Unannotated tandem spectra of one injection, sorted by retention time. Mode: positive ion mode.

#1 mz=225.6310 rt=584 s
strong (>30%): 205.1160 214.1246
medium (5-30%): 77.8833 133.0594 150.1006 161.1097 161.9695 163.0349 169.1092 173.1135 174.1225 187.1008 191.1173 192.1273 196.1123 203.1387 213.0555 221.1496

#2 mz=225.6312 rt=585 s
strong (>30%): 205.1187
medium (5-30%): 105.0351 119.0912 121.0998 140.9977 143.0047 161.9713 174.1174 184.1146 196.1167 201.0797 205.0679 205.2530 209.9716 210.9132 213.0586 214.1248 222.0827

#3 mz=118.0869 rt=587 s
strong (>30%): 118.0873
medium (5-30%): 89.8598

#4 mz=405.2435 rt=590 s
strong (>30%): 189.0551 255.1037 403.1877 405.2452
medium (5-30%): 107.0846 131.0515 163.1490 203.0712 215.0700 229.0881 243.1032 257.1218 269.1185 281.1184 283.1360 297.1546 309.1469
weak (<5%): 267.1025

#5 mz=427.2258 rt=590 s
strong (>30%): 381.2042 427.2264
medium (5-30%): 255.1007 255.1440 290.8938 297.1155 325.1516 339.1615 340.1707 353.2067 381.1403 382.2063
weak (<5%): 165.0888 175.0438 226.9570 350.3358 368.4022 378.1169

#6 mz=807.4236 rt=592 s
strong (>30%): 403.1912 427.2277 428.2322
medium (5-30%): 218.1012 230.0818 250.1608 381.2086 382.2198 404.1930 405.1479 429.2332 587.2563 603.7305
weak (<5%): 243.1118 369.0110 480.2820 553.5436 764.0200

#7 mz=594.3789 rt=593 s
strong (>30%): 594.3799
medium (5-30%): 410.7551
weak (<5%): 280.1441 306.6719 350.7307 354.2130 355.2153 372.2511 381.2151 393.7608 402.2484 416.2486 417.2363 467.2955 524.8551 566.9444 580.3913 586.3885

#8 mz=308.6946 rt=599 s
strong (>30%): 199.0665 285.6842 294.6839 297.1898 306.1935
medium (5-30%): 119.0835 181.0551 194.0415 203.1842 243.9254 248.1450 256.1673 266.0337 266.0740 274.1745 295.6788 298.1947 299.9167

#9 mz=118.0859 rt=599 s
strong (>30%): 118.0864
medium (5-30%): 91.0529

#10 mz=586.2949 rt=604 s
strong (>30%): 586.2955
medium (5-30%): 314.1419 335.1230 516.2208
weak (<5%): 161.1299 209.1328 259.0963 284.2892 301.1378 313.1448 327.1595 334.1250 346.2423 404.1960 476.2198 495.3690 543.3165 554.4498

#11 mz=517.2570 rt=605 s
strong (>30%): 250.1600 517.2586
medium (5-30%): 194.0942 195.1084 196.1100 220.1169 232.1120 234.1322 235.1349 251.1682 258.2378 266.1505 317.1950 514.2339 515.2499 515.3015
weak (<5%): 240.2433 414.1351

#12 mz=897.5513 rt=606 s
strong (>30%): 403.2830 517.2575
medium (5-30%): 404.2838 518.2612
weak (<5%): 514.2308 517.1878 519.2723

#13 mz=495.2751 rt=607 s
strong (>30%): 187.1500 347.1993 375.2012 495.2718
medium (5-30%): 145.1034 159.1200 163.1459 173.0944 188.1583 211.1191 213.1679 223.1474 242.1148 327.2325 371.2167 393.2084 394.2073 400.2740

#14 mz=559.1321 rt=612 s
strong (>30%): 559.1326
weak (<5%): 162.1430 174.9964 224.0606 225.0475 227.0374 257.1241 281.0531 301.0553 305.0189 357.0728 371.1099 371.8897 372.1021 373.1007 374.1133 377.1812 451.4902

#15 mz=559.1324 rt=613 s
strong (>30%): 559.1306
medium (5-30%): 285.0318 357.0714 373.0964 388.7897 417.0713 556.2123 556.3478 557.3248 557.4456
weak (<5%): 225.0631 227.0229 341.1180 355.0736 427.3869 435.1812 506.4942 509.1401

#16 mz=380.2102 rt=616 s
strong (>30%): 313.1472 314.1402 341.1867 357.1890
medium (5-30%): 157.0209 175.0389 176.9797 181.0919 186.0574 190.9922 196.1174 199.0293 215.0315 270.1245 335.1571 339.1869 340.1860 349.0804

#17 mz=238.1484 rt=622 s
strong (>30%): 149.0129 167.0221 217.1413 226.1510
medium (5-30%): 83.0840 85.1013 123.1144 131.0053 151.1471 162.9891 169.2024 176.9866 190.0347 199.1381 208.1447 222.2499 224.1606 233.9320

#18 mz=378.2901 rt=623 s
strong (>30%): 378.2908
medium (5-30%): 112.0280 131.0050 223.0473 245.1588 267.2690 313.1399 341.2362 341.3081 342.3116 359.2480 359.3186 360.2508 360.3176
weak (<5%): 95.0753 167.0275 268.2745 356.2504

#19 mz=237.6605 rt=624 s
strong (>30%): 131.0028 149.0143 167.0220 217.1490 226.1527
medium (5-30%): 85.1045 86.1026 109.1049 113.1362 128.0506 137.0973 185.0364 190.9804 197.9892 199.0775 214.1496 222.0547 236.1451

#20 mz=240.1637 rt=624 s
strong (>30%): 149.0131 167.0248 217.1513 226.1519
medium (5-30%): 85.1001 92.9849 130.9544 131.0035 137.1266 141.8162 150.0150 173.0642 191.9935 199.1528 208.1417 218.1371 227.1595 240.1634

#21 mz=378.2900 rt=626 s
strong (>30%): 121.0303 313.1495 341.3086 378.2925
medium (5-30%): 83.0837 85.0993 109.1035 154.9408 167.0255 183.0777 223.0430 257.0798 267.2649 271.0960 277.1669 341.2392 356.7465 359.2461

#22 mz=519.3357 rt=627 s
strong (>30%): 252.1761
medium (5-30%): 181.0919 184.1137 196.1149 253.1761 519.3387
weak (<5%): 235.1355

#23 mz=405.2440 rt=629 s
strong (>30%): 243.1029 405.2430
medium (5-30%): 227.0710 244.1036 403.1880
weak (<5%): 121.0684 133.9900 185.0598 205.0304 211.0762 215.1085 233.0507 275.0660 335.1286 364.3088 365.6655 373.2145 375.2931

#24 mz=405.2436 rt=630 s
strong (>30%): 243.1024 405.2437
medium (5-30%): 227.0720 228.0745 244.1049
weak (<5%): 172.0920 200.0807 211.0779 212.0492 213.0573 343.1812 373.2208

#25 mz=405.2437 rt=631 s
strong (>30%): 243.1031 405.2432
medium (5-30%): 227.0706
weak (<5%): 175.0388 213.0597 215.1066 228.0794 238.9189 244.1110

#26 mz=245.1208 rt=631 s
strong (>30%): 97.0999 132.0835 157.9946 161.9691 176.0893 178.0945 189.0536 194.1331 195.0540 202.1346 203.1378 210.0658 210.2088 212.1520 219.0762 221.1470 235.1078 239.1063

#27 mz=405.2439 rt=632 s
strong (>30%): 243.1026 405.2443
medium (5-30%): 213.0579 227.0721
weak (<5%): 150.1171 160.0538 185.1001 189.0590 228.0647 244.1041 247.1714 269.1164 278.8567 335.1312 362.1441 385.2069 386.7379 403.1900

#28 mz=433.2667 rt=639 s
strong (>30%): 250.1595
medium (5-30%): 87.9535 130.0694 131.0787 151.0784 157.0013 184.1106 185.0645 206.0946 219.0990 234.1278 235.1378 251.1607 257.0798 311.1761 337.1963 409.2716 415.3634

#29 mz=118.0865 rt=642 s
strong (>30%): 118.0874
medium (5-30%): 116.9709 117.9574

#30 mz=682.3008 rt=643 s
strong (>30%): 682.3046
medium (5-30%): 302.1019 313.1445 368.1508
weak (<5%): 257.0828 258.0840 259.0944 286.0822 287.0782 297.1082 301.0988 303.1054 328.1172 338.1067 354.1322 381.2057 594.2145 598.2071

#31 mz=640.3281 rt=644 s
strong (>30%): 166.0511 203.0722 266.1564 396.2547 640.3255
medium (5-30%): 121.0270 150.0571 181.0889 187.0426 196.1138 226.1181 234.1105 238.1608 245.0829 267.1553 284.1665 328.1916 397.2593

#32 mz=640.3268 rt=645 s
strong (>30%): 166.0508 203.0708 396.2563 640.3295
medium (5-30%): 121.0304 150.0555 163.1496 175.0387 181.0901 188.0478 196.1093 204.0699 206.1570 245.0875 252.1848 266.1491 328.1905 397.2545

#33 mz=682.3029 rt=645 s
strong (>30%): 682.3010
medium (5-30%): 302.1042 313.1475 368.1492 613.2285
weak (<5%): 148.1199 247.1566 255.1531 259.0958 298.1090 300.0866 302.0566 312.0938 354.1320 356.0621 381.2122 408.6787 596.2347

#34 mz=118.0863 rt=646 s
strong (>30%): 118.0851
medium (5-30%): 92.9472 94.9422

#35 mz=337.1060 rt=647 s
strong (>30%): 337.1024
medium (5-30%): 95.0842 109.1051 152.0629 152.0986 196.8547 243.0756 264.0988 271.8680 278.8947 283.2338 311.8735 317.1590 319.2672 319.2998 333.8502 335.1898 335.2675

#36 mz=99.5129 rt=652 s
strong (>30%): 88.5099 89.0012 96.9914 97.0097

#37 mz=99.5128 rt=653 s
strong (>30%): 97.0083 99.5131
medium (5-30%): 88.0046 88.0219

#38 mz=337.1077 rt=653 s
strong (>30%): 337.1093
medium (5-30%): 149.0624 151.0982 175.0438 187.0378 214.8754 259.0868 265.2032 266.1547 274.0830 277.2860 288.8678 296.3018 304.1297 308.8978 311.0774 317.7548 335.1286

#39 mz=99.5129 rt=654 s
strong (>30%): 88.0035 97.0096
medium (5-30%): 87.0075

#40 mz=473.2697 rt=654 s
strong (>30%): 313.1453 473.2719
medium (5-30%): 203.0338 243.1053 257.0845 258.0910 259.0980 271.0943 313.1049 314.1470 412.3225 417.2031 418.2145
weak (<5%): 229.0845 313.0800

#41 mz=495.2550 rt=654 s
strong (>30%): 335.1252 495.2522
medium (5-30%): 135.0956 139.1528 176.9829 267.0921 269.1529 332.8506 336.1318 353.1150 367.3491 384.9835 387.2574 405.2669 429.2811 452.9628 463.7449 489.3261

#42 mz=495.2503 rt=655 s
strong (>30%): 335.1217 495.2520
medium (5-30%): 255.2076 336.1328
weak (<5%): 89.9921 181.0879 188.1043 196.0973 212.0804 219.0190 257.2350 265.0727 278.0733 279.8286 280.0515 310.1017 336.0634 468.1732

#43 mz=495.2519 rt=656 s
strong (>30%): 335.1243 495.2508
medium (5-30%): 336.1309
weak (<5%): 243.9849 250.1566 265.0875 268.1079 298.8021 311.0887 332.3152 353.1256 354.1513 378.0655 405.2758 423.2782 429.3332 451.0322 493.5050

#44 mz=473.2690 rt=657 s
strong (>30%): 313.1450 473.2682
medium (5-30%): 121.0836 173.0528 193.0896 203.0341 227.1786 228.0757 243.1049 252.0903 257.0824 259.0981 271.0917 284.1077 314.1479 417.2021 418.2014 470.2934

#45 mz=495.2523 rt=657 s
strong (>30%): 495.2478
medium (5-30%): 157.0748 196.1033 220.1078 224.8591 265.0845 316.9824 331.2250 335.1256 353.1333 362.9350 410.0639 429.2709 441.9943 443.0891 449.7405 465.1938 475.7249

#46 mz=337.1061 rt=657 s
strong (>30%): 337.1049
medium (5-30%): 94.0716 118.9762 149.1299 155.1101 179.0757 289.8607 290.8698 295.0252 308.1776 308.8737 310.8495 311.8730 315.1072 318.8838
weak (<5%): 244.0710 288.0195 335.1671

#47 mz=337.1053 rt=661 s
strong (>30%): 337.1061
medium (5-30%): 119.0827 160.0361 161.0348 167.1497 172.0516 173.0586 214.8813 264.0868 265.1257 273.9431 284.0540 308.8979 313.8779 316.8809 329.9897 330.8516 330.8904

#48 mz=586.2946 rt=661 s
strong (>30%): 403.1879 586.2914
medium (5-30%): 146.0759 259.1034 267.1578 349.1488 404.1949 407.3373 412.1885 461.1378 534.6812
weak (<5%): 125.0580 221.1990 301.1417 329.0883 404.1468 420.7289 486.0865

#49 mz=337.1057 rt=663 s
strong (>30%): 337.1093
medium (5-30%): 118.9695 175.1566 187.0795 193.0759 193.1707 229.0850 253.1319 265.0756 282.0888 284.0889 294.2372 294.6769 298.0597 303.3105 306.1543 308.1807 321.3109

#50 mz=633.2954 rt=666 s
strong (>30%): 338.1015 587.2565 633.2964
medium (5-30%): 249.1560 250.1591 310.1085 311.1076 339.1090 340.1170 588.2604
weak (<5%): 233.1204 234.1298 298.0691 322.0726 324.0856 503.2007 547.2208 631.3899

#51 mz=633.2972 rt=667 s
strong (>30%): 310.1095 338.1038 587.2574 633.2966
medium (5-30%): 234.1267 250.1634 251.1605 310.0746 339.1084 340.1153 588.2607
weak (<5%): 242.0460 269.0599 308.0555 311.1066 373.1022 391.1494 403.1924

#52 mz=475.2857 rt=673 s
strong (>30%): 313.1449 475.2877
medium (5-30%): 161.1311 257.0833 259.0966 271.0981 314.1490 419.2266 420.2211
weak (<5%): 147.1169 243.0658 272.0947 283.1017

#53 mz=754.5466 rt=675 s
strong (>30%): 754.5443
medium (5-30%): 497.2659
weak (<5%): 158.9949 184.0743 250.1589 256.9730 278.2203 322.8983 440.1816 450.2414 498.2578 500.3175 510.2983 558.7282 698.2518 711.9470 713.9512 752.0400

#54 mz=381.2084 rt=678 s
strong (>30%): 313.1395
medium (5-30%): 149.1340 174.9885 203.0361 217.0506 218.0565 223.1224 250.9848 257.0842 258.1195 276.9340 289.1288 295.0679 313.1033 314.1524 322.0633 356.3014 381.2141

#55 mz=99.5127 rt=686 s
strong (>30%): 99.5122
medium (5-30%): 74.9364 88.0206 97.0066

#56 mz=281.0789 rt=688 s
strong (>30%): 75.0464 83.0532 83.0860 84.0800 172.0515 174.9001 210.9168 231.8017 233.9335 240.2726 253.0685 255.1838 260.9087 264.8436 279.2417 281.0788
medium (5-30%): 141.9723

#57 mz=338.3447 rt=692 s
strong (>30%): 83.0817 114.0930 125.0767 135.1176 138.9205 167.1456 198.1899 198.9283 219.8783 263.1100 304.2826 310.0476 336.2014 336.2290

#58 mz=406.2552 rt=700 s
strong (>30%): 384.2496 385.7462 386.2380 394.7473 395.7419
medium (5-30%): 195.0678 262.0008 263.2716 280.2685 310.1109 329.1978 384.7498 386.0220 386.7145 386.7516 387.7436 395.2412 406.2545

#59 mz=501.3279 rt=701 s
strong (>30%): 250.1590
medium (5-30%): 220.1110 234.1281 235.1339 251.1643 252.1762

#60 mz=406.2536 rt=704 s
strong (>30%): 385.7419 386.2445 394.7399 395.2530 396.2375
medium (5-30%): 83.0890 134.0466 145.0555 169.0151 198.0084 218.0308 232.0530 236.0314 254.0936 291.0358 386.7468 387.7173 395.7403

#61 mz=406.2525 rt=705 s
strong (>30%): 85.0273 145.0484 384.2411 385.7439 386.2435 386.7368 394.7469 395.2578
medium (5-30%): 169.0158 169.9531 387.9329 391.8951 394.2310 394.7035 395.4171 395.7467 396.2236 404.1954

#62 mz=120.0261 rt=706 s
strong (>30%): 88.0049 98.0090 101.0148 109.0195 117.9632 120.0264

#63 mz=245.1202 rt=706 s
strong (>30%): 131.0546 132.0583 154.9774 161.1333 176.0430 187.0522 189.0411 189.0594 190.1221 200.0741 202.0549 203.0947 219.0786 231.0887 235.9202 236.8963
medium (5-30%): 243.2864

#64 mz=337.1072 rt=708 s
strong (>30%): 337.1027
medium (5-30%): 84.0897 117.9616 125.0179 163.1536 167.1786 195.1225 196.0623 196.8621 214.8757 240.8784 259.0977 289.8659 294.1458 306.8735 329.8845 331.8891 335.3028

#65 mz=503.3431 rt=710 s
strong (>30%): 252.1760
medium (5-30%): 181.0921 182.0935 184.1130 196.1119 253.1795
weak (<5%): 183.1014

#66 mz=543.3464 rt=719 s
strong (>30%): 257.0819 313.1461 475.2831
medium (5-30%): 163.1408 187.0778 203.0340 215.0319 230.2002 242.0616 257.0069 258.0864 259.0926 269.0892 271.1001 314.1460 315.1606 419.2105 476.2793

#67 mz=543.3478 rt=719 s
strong (>30%): 257.0814 313.1441 475.2882
medium (5-30%): 138.8450 191.8494 203.0383 205.0500 213.0573 215.0334 215.0727 216.0376 217.0509 257.0506 258.0845 259.0899 314.1457 315.1522 476.2881

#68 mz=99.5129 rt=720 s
strong (>30%): 97.0106 99.5130
medium (5-30%): 97.1692 97.4701

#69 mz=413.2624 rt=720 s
strong (>30%): 392.7550 393.2489 401.7532 402.2593
medium (5-30%): 145.0469 154.0013 184.8912 320.0558 365.2004 392.9639 392.9887 393.7448 393.9702 394.2505 400.2419 402.7496 403.2590 411.4729

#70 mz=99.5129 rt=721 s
strong (>30%): 90.5021 97.0107 97.5112

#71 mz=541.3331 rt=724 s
strong (>30%): 313.1450 381.2076
medium (5-30%): 161.1336 215.0354 257.0827 271.0950 297.1135 314.1492 475.2883 541.3329
weak (<5%): 245.0825 382.2094

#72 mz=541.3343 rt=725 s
strong (>30%): 313.1451 381.2050 541.3333
medium (5-30%): 161.1315 201.0564 231.0499 257.0837 271.0977 281.0782 283.2792 297.1174 313.0970 314.1506 382.2101 468.2892 475.2653
weak (<5%): 272.1039 538.8171

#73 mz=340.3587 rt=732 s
strong (>30%): 340.3594
medium (5-30%): 88.0743 136.1206 216.1292 251.0417 308.0893 338.1039 338.3373
weak (<5%): 116.1048 133.0874 173.0747 177.1622 187.1422 197.0419 212.2071 263.9140 280.8903 338.2957

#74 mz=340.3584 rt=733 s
strong (>30%): 340.3625
medium (5-30%): 89.0598 107.0894 115.9674 137.1289 161.1157 190.9034 235.9015 247.1696 261.0688 265.2295 283.2285 292.8824 298.3237 310.8468 338.0709 338.1162 338.3441

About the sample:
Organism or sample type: Citrus sinensis
Instrument: maXis 4G
Preparation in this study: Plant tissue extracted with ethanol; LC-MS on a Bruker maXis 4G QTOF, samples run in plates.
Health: Survivor
Genotype: rootstock: Swingle
Material: Roots
Strain: Hamlin
Hlb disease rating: 1
Data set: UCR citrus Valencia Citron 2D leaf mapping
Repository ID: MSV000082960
